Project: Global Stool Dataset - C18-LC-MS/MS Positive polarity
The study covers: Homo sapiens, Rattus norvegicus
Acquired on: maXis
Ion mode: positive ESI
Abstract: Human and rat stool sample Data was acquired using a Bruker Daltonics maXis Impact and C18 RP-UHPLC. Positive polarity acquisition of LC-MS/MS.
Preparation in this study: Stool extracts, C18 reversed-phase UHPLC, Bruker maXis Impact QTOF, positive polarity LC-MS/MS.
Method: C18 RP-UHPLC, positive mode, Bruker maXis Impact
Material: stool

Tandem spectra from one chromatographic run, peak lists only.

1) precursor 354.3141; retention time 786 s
strong (>30%): 264.2639 184.0715
medium (5-30%): 267.2505 266.2660 265.2678 230.1411 125.0004 98.9798
weak (<5%): 331.2878 324.1293 264.3050 256.2632 185.0695 184.8871

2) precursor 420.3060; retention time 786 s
strong (>30%): 420.3068 136.0381
medium (5-30%): 404.3033 403.3005 402.2904 385.2693 376.3234 372.8162 360.2297 347.2188 321.1412 267.2651 262.1417 248.1313 184.0719 174.9974 168.0102 164.0308 155.0615 154.0495 146.9792 138.0486 137.0401 112.1210 110.0575 108.0421 97.1033 95.0843

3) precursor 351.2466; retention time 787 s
strong (>30%): 264.2633 184.0716
medium (5-30%): 349.2489 265.2666 236.2428 216.9106 185.0752 166.0552 124.9990 98.9856 97.0438
weak (<5%): 349.2886 327.2718 310.2212 266.1273 224.1721 181.1703 172.0953 150.0933 148.0765 125.9982 121.1008 119.1222 91.0477

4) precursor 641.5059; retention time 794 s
strong (>30%): 641.5068
medium (5-30%): 339.2893 337.2682
weak (<5%): 639.4452 587.1959 583.4204 530.8953 470.3352 401.0387 361.2618 359.2396 353.1595 339.1481 338.2874 331.2401 327.1611 311.0979 303.2265 247.2336 247.1243 193.1107 189.1235 177.1044 177.0832 155.1250 121.0983 113.1001 97.0969

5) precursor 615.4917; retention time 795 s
strong (>30%): 615.4911 329.2391
medium (5-30%): 557.4028 492.2511 399.2455 361.2277 359.2462 347.2366 341.1607 337.2289 331.2301 330.2412 328.6729 321.9793 313.2653 307.1836 303.2421 255.2043 251.1370 199.2467 193.1577 180.0982 141.0934 133.0974 101.0777
weak (<5%): 339.2652 275.0970 194.9573

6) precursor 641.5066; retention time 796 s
strong (>30%): 641.5074
medium (5-30%): 639.4149 339.2814 337.2607
weak (<5%): 638.4084 601.4180 600.3996 598.2585 375.2274 374.2231 371.2282 361.2693 339.3311 338.2733 303.2298 291.2311 266.9815 264.7743 263.1918 196.1806 167.0022 165.1680 164.1197 159.1114 157.0147 109.0985 104.1036 103.0416

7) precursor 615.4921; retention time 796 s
strong (>30%): 615.4918 329.2394
medium (5-30%): 600.4280 583.0656 557.3772 533.1006 501.6718 443.1794 438.9215 381.7745 361.2252 360.2478 353.1451 337.2728 337.2368 334.7150 333.1987 330.2434 303.2318 297.2628 291.1463 277.7939 226.2249 216.9345 180.1008 159.0287 149.0702 147.0712

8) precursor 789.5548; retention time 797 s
strong (>30%): 789.5561
medium (5-30%): 416.2813 415.2841 397.2671
weak (<5%): 787.5512 787.5178 754.4824 734.7770 732.8817 714.4077 476.2066 445.3531 433.2913 398.2612 391.2621 388.2443 380.6832 359.2705 358.2676 322.2784 236.1370 234.1344 212.7648 204.1129 184.0723 180.1066 167.0712 149.1294

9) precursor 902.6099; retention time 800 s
strong (>30%): 493.3068 492.3053
medium (5-30%): 885.5804 884.5905 867.5779 850.6120 848.5837 641.5128 593.2215 537.2429 511.3171 510.3170 503.2483 494.3063 492.4077 484.7860 413.2790 384.2013 357.2793 340.2534 339.2575 291.1730 241.1854 236.0859 215.1828 192.0649 177.1279 145.0446

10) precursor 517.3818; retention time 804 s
strong (>30%): 517.3783
medium (5-30%): 515.3887 514.8647 499.3506 497.3404 485.2859 484.1044 480.3766 477.3144 385.1923 359.2451 349.2747 339.2799 327.2439 327.2151 323.2147 277.2112 275.1960 265.2632 243.0385 209.0645 208.1286 204.1020 192.0763 168.0287 150.0353 111.0798 105.0631

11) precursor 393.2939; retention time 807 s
strong (>30%): 149.0216
medium (5-30%): 393.2967 170.9960 167.0331 150.0236 121.0256

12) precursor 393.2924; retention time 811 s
strong (>30%): 149.0219
medium (5-30%): 393.2969 391.2611 391.2054 376.2136 349.2373 347.3158 324.1765 294.1522 285.2141 279.1438 254.0718 245.7449 225.0454 213.0552 204.9945 203.0238 185.0777 183.0309 174.9996 167.9981 159.0386 153.0302 151.0283 150.0235 113.8793 107.0897 97.0303
